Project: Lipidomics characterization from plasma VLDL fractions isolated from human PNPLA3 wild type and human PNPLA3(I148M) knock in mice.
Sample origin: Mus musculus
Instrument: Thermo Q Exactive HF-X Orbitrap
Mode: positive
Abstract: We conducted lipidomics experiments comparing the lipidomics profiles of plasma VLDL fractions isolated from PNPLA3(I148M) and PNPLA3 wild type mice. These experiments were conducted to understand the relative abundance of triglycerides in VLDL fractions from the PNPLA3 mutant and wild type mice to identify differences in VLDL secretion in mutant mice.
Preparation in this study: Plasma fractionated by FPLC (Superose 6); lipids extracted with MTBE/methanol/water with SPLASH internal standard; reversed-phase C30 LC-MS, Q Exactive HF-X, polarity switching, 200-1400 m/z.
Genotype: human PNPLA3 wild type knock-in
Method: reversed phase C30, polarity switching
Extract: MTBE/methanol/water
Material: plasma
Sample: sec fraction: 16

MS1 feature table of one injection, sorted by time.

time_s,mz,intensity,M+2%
798,740.5772,2.5e5,-
798,732.5472,2.2e5,-
798,265.0034,1.8e5,-
798,323.1452,1.1e5,-
799,760.6689,3.1e5,-
799,726.6121,2.2e5,-
799,244.1404,1.8e5,-
799,679.6360,1.6e5,-
799,709.6913,1.5e5,-
799,546.2859,1.4e5,-
799,323.2188,1.4e5,-
799,212.1757,1.2e5,-
799,390.2977,1.8e5,-
800,809.5876,2.2e5,-
800,323.1825,1.8e5,-
800,739.7033,1.5e5,-
800,629.5035,1.5e5,-
800,295.2129,1.3e5,-
800,214.1801,1.3e5,-
800,207.1492,1.2e5,-
800,309.1671,1.2e5,-
801,703.5404,1.9e5,-
801,557.4458,1.4e5,-
801,392.2880,1.3e5,-
801,280.0967,1.2e5,-
802,810.5985,2.4e5,-
802,275.2774,1.9e5,-
803,713.6551,2.4e5,-
803,240.1706,1.3e5,-
803,209.1648,1.3e5,-
803,266.1475,1.3e5,-
804,735.6378,2.1e5,-
804,293.2087,1.5e5,-
804,533.5408,1.3e5,-
805,224.7757,1.4e5,-
806,203.1504,1.7e5,-
806,717.6143,1.7e5,-
806,227.1005,1.6e5,-
806,335.2189,1.3e5,-
806,689.6437,1.3e5,-
806,414.2696,1.1e5,-
806,432.2379,1.0e5,-
806,307.1880,1.0e5,-
806,563.5340,1.0e5,-
806,372.2799,9.8e4,-
807,536.6132,1.5e5,-
807,1073.3088,1.5e5,-
807,366.1395,1.4e5,-
807,766.5748,1.3e5,-
807,645.4986,1.2e5,-
807,291.2536,1.0e5,-
807,243.0193,9.8e4,-
807,682.5411,4.8e5,-
807,338.1080,1.8e5,-
807,241.0956,1.2e5,-
807,378.3210,1.1e5,-
808,228.1456,1.4e5,-
808,221.1011,1.1e5,-
809,353.1932,1.1e5,-
809,281.2335,1.1e5,-
810,494.4765,1.1e5,-
811,241.2023,3.4e5,-
812,244.1405,1.4e5,-
812,256.1907,1.1e5,-
813,796.5855,2.8e5,-
813,235.1914,1.1e5,-
813,294.2278,1.1e5,-
813,229.1913,1.0e5,-
813,270.1558,9.8e4,-
814,251.1253,1.1e5,-
815,733.5489,2.8e5,-
815,710.5609,2.4e5,-
815,311.2557,1.2e5,-
815,570.5476,1.2e5,-
815,215.1755,1.1e5,-
815,568.5668,9.9e4,-
816,207.0854,1.6e5,-
816,629.5035,1.2e5,-
816,341.2298,1.1e5,-
817,264.1811,1.0e5,-
817,335.2553,1.0e5,-
818,546.2856,1.0e5,-
818,595.5232,1.0e5,-
819,216.1457,1.3e5,-
819,294.9388,1.2e5,-
819,767.6289,1.1e5,-
819,287.1827,1.1e5,-
820,719.6502,1.5e5,-
820,208.1332,1.3e5,-
822,669.1790,1.4e5,-
822,220.9346,1.2e5,-
822,330.0312,1.1e5,-
822,201.1234,1.0e5,-
823,780.6357,3.9e5,-
823,202.1438,1.6e5,-
823,246.2427,1.4e5,-
823,241.0697,1.4e5,-
823,711.2141,1.4e5,-
823,240.1530,1.3e5,-
823,251.2230,1.3e5,-
823,331.2089,1.1e5,-
823,240.1899,1.2e5,-
823,255.1449,1.2e5,-
823,238.1660,1.1e5,-
823,478.4814,1.1e5,-
823,239.0801,1.0e5,-
824,265.0907,1.5e5,-
824,233.1536,1.3e5,-
825,265.1772,1.3e5,-
826,356.9094,1.3e5,-
827,794.6067,1.6e5,-
827,432.2381,1.1e5,-
828,536.6131,4.0e5,-
828,772.5854,3.2e5,-
828,378.3214,9.8e4,-
829,768.5907,1.9e5,-
829,335.2192,1.0e5,-
829,370.3316,1.0e5,-
830,704.5218,1.3e5,-
830,340.3323,1.0e5,-
830,773.5892,1.4e5,-
831,476.3067,9.8e4,-
832,264.1810,9.9e4,-
833,666.5857,2.7e5,-
833,221.1013,1.2e5,-
834,730.6854,3.0e5,-
834,256.1907,1.1e5,-
834,223.0700,9.9e4,-
835,658.5412,3.1e5,-
835,364.3054,1.2e5,-
836,801.7205,1.9e5,-
836,315.1225,1.7e5,-
836,487.3609,1.1e5,-
836,353.1932,1.0e5,-
836,595.5235,1.0e5,-
837,665.4609,1.1e5,-
838,311.1826,1.7e5,-
838,327.1776,1.4e5,-
838,294.2277,1.1e5,-
839,693.6875,3.8e5,-
840,271.1764,1.2e5,-
843,691.5991,1.1e5,-
843,381.1496,1.1e5,-
845,478.4815,1.1e5,-
845,239.0802,1.1e5,-
845,364.3056,1.1e5,-
845,747.5230,1.1e5,-
845,731.6069,1.9e5,-
845,518.5146,1.4e5,-
845,353.2297,1.1e5,-
846,235.1915,1.1e5,-
846,604.5516,1.1e5,-
848,576.5566,1.2e5,-
848,810.6012,1.2e5,-
848,246.1204,1.1e5,-
848,409.3720,1.0e5,-
850,262.1131,2.0e5,-
850,429.3188,1.2e5,-
850,270.1559,1.2e5,-
850,329.0292,1.1e5,-
850,378.3213,1.0e5,-
850,321.2644,1.0e5,-
850,341.1570,1.0e5,-
852,291.2537,1.2e5,-
853,214.1802,1.3e5,-
853,783.5718,1.1e5,-
853,430.3644,1.0e5,-
853,351.2139,1.0e5,-
853,294.2279,1.1e5,-
854,277.2020,1.3e5,-
854,413.3239,1.1e5,-
854,327.2017,1.0e5,-
855,782.5687,2.1e5,-
856,788.6081,1.0e5,-
856,311.1449,1.0e5,-
857,309.1674,1.2e5,-
857,476.3069,1.0e5,-
858,222.1348,1.4e5,-
858,339.0517,1.1e5,-
858,432.2383,9.9e4,-
859,255.1450,1.2e5,-
860,792.5543,2.2e5,-
860,293.2698,1.6e5,-
860,639.4967,1.5e5,-
860,532.4401,1.1e5,-
860,263.1866,1.1e5,-
860,341.2300,1.0e5,-
862,245.1720,2.3e5,-
862,240.1533,1.1e5,-
862,546.2858,1.0e5,-
862,204.1241,1.0e5,-
862,537.3952,2.0e5,-
862,258.1561,1.3e5,-
862,268.1021,1.2e5,-
864,212.1758,1.1e5,-
864,747.5667,1.0e5,-
865,323.1454,1.4e5,-
865,381.3405,1.2e5,-
865,740.5794,1.0e5,-
866,271.1879,1.1e5,-
866,335.2191,1.1e5,-
866,337.1607,1.0e5,-
867,559.5182,2.6e5,-
867,832.5832,2.2e5,-
867,295.2129,1.1e5,-
867,381.1496,1.1e5,-
867,235.1916,1.1e5,-
869,281.1599,1.2e5,-
869,538.5393,1.5e5,-
869,494.4765,1.1e5,-
869,833.5847,1.1e5,-
870,242.0348,1.6e5,-
870,453.3982,1.6e5,-
870,233.1537,1.3e5,-
871,275.2776,1.2e5,-
871,595.5235,1.1e5,-
871,227.2118,1.0e5,-
872,716.5526,1.8e5,-
872,393.3338,1.3e5,-
872,344.0473,1.2e5,-
872,487.3611,1.2e5,-
872,392.2881,1.1e5,-
873,537.5360,3.8e5,-
873,477.4782,2.8e5,-
873,266.1967,1.5e5,-
873,246.2221,1.4e5,-
873,1112.9675,1.3e5,-
874,1068.9427,4.3e5,34
874,245.9633,2.5e5,-
874,245.9713,1.9e5,-
874,1096.9722,1.8e5,83
874,246.2141,1.8e5,-
874,665.6003,1.7e5,-
875,1041.9298,3.9e5,-
875,1067.9444,2.6e5,-
875,1158.0119,2.3e5,-
875,343.1539,1.7e5,-
875,229.1047,1.4e5,-
875,251.4586,1.4e5,-
875,585.4773,1.3e5,-
875,364.3056,1.2e5,-
875,293.1967,1.1e5,-
875,291.2537,1.1e5,-
875,243.0193,1.0e5,-
876,998.8870,2.5e5,-
876,961.8918,1.7e5,-
876,1022.9610,1.4e5,-
876,248.0454,1.2e5,-
876,343.2456,1.2e5,-
876,1085.9623,1.1e5,-
876,239.0802,1.1e5,-
876,373.1833,1.0e5,-
877,1051.9708,1.8e5,-
877,1007.9429,1.6e5,-
877,1048.9734,1.2e5,-
877,413.3238,1.0e5,-
877,307.2491,1.5e5,-
877,512.3014,1.3e5,-
877,210.0985,1.2e5,-
877,212.1758,1.1e5,-
877,335.2190,1.1e5,-
878,246.1207,1.3e5,-
878,333.2398,1.2e5,-
878,228.1168,1.1e5,-
879,546.2858,1.4e5,-
880,667.6628,1.2e5,-
880,292.0144,1.2e5,-
881,808.5834,2.4e5,-
881,295.2243,1.3e5,-
882,240.1899,1.2e5,-
882,217.1197,1.2e5,-
882,256.1906,1.1e5,-
882,487.3608,1.1e5,-
882,208.1332,1.0e5,-
883,768.5548,4.1e5,-
883,372.2802,1.5e5,-
883,231.1350,1.4e5,-
883,209.1648,1.3e5,-
883,585.4773,1.2e5,-
883,429.3189,1.1e5,-
883,263.1866,1.1e5,-
884,249.1462,1.2e5,-
885,560.5251,2.4e5,-
885,219.0860,1.1e5,-
885,645.4983,1.1e5,-
885,227.2118,1.1e5,-
885,268.1022,1.1e5,-
885,277.2021,1.0e5,-
886,549.5363,3.0e5,-
886,668.6180,1.5e5,-
886,241.0697,1.2e5,-
886,353.1932,1.1e5,-
886,266.1385,1.0e5,-
886,224.7747,1.0e5,-
887,647.5590,3.4e5,-
887,565.4806,1.2e5,-
887,282.1175,1.0e5,-
888,625.5772,1.9e5,-
889,684.5573,2.7e5,-
889,323.1825,1.3e5,-
889,392.2880,1.2e5,-
889,333.2398,1.1e5,-
889,313.2352,1.0e5,-
890,437.1931,9.8e4,-
891,207.1493,1.1e5,-
891,321.2038,1.0e5,-
891,341.1571,9.9e4,-
893,302.2337,1.1e5,-
894,209.1649,1.1e5,-
894,227.2118,1.0e5,-
895,331.2091,1.4e5,-
895,309.1674,1.1e5,-
895,311.1447,1.1e5,-
895,335.2554,1.1e5,-
895,235.1915,1.0e5,-
896,294.2278,1.1e5,-
899,744.5545,3.7e5,-
899,679.6353,1.3e5,-
899,287.1826,1.1e5,-
899,551.2409,1.0e5,-
899,248.0453,1.0e5,-
899,321.2399,1.1e5,-
899,353.2297,1.1e5,-
899,221.1012,1.1e5,-
900,251.1254,1.2e5,-
900,1042.9293,1.0e5,-
901,224.7760,1.4e5,-
901,266.2227,1.3e5,-
901,645.4981,1.1e5,-
902,255.1450,1.5e5,-
902,263.1866,1.2e5,-
902,295.2128,1.2e5,-
902,216.1457,1.1e5,-
902,595.5237,1.0e5,-
902,409.1982,9.9e4,-
903,829.2597,4.2e5,64
903,497.4247,1.7e5,-
903,825.2645,1.4e5,-
903,271.1765,1.1e5,-
903,211.1441,1.1e5,-
903,341.2299,1.1e5,-
903,219.0858,1.1e5,-
904,790.5894,1.5e5,-
904,720.6145,1.4e5,-
904,381.1497,1.3e5,-
904,827.2626,1.2e5,-
904,774.6015,1.0e5,-
905,228.1457,1.5e5,-
905,333.2398,1.3e5,-
905,235.1916,1.2e5,-
905,430.3642,1.2e5,-
905,246.2428,1.1e5,-
905,747.5664,1.1e5,-
905,249.1463,1.0e5,-
905,201.1234,1.0e5,-
906,532.5304,1.5e5,-
906,496.3851,1.3e5,-
906,226.0122,1.1e5,-
906,339.0516,1.1e5,-
906,281.1598,1.0e5,-
907,378.3211,1.3e5,-
907,776.5678,1.1e5,-
908,277.0693,1.5e5,-
908,266.1475,1.0e5,-
909,291.2538,1.3e5,-
909,629.5036,1.1e5,-
909,243.0194,1.0e5,-
909,207.1493,1.0e5,-
911,487.3610,1.2e5,-
912,1008.8675,1.2e5,-
914,210.0986,9.9e4,-
914,309.1673,1.3e5,-
914,546.2859,1.2e5,-
914,432.2385,1.1e5,-
914,723.5158,1.0e5,-
915,335.2555,1.2e5,-
916,216.1457,1.1e5,-
918,365.1924,1.0e5,-
919,746.6062,1.1e5,-
921,356.9094,1.5e5,-
922,824.6169,1.2e5,-
922,378.3213,1.0e5,-
923,238.1661,1.2e5,-
923,279.1575,1.1e5,-
923,770.6915,1.0e5,-
924,353.2296,1.2e5,-
924,392.2880,1.1e5,-
925,219.0859,1.1e5,-
926,405.1257,1.2e5,-
927,665.5996,1.5e5,-
927,337.1605,1.1e5,-
928,557.4461,1.4e5,-
928,271.1765,1.0e5,-
928,217.1197,1.0e5,-
928,321.2643,9.8e4,-
929,1011.9082,1.5e5,-
929,216.1457,1.4e5,-
929,251.2231,1.4e5,-
929,228.1169,1.2e5,-
929,503.4940,1.0e5,-
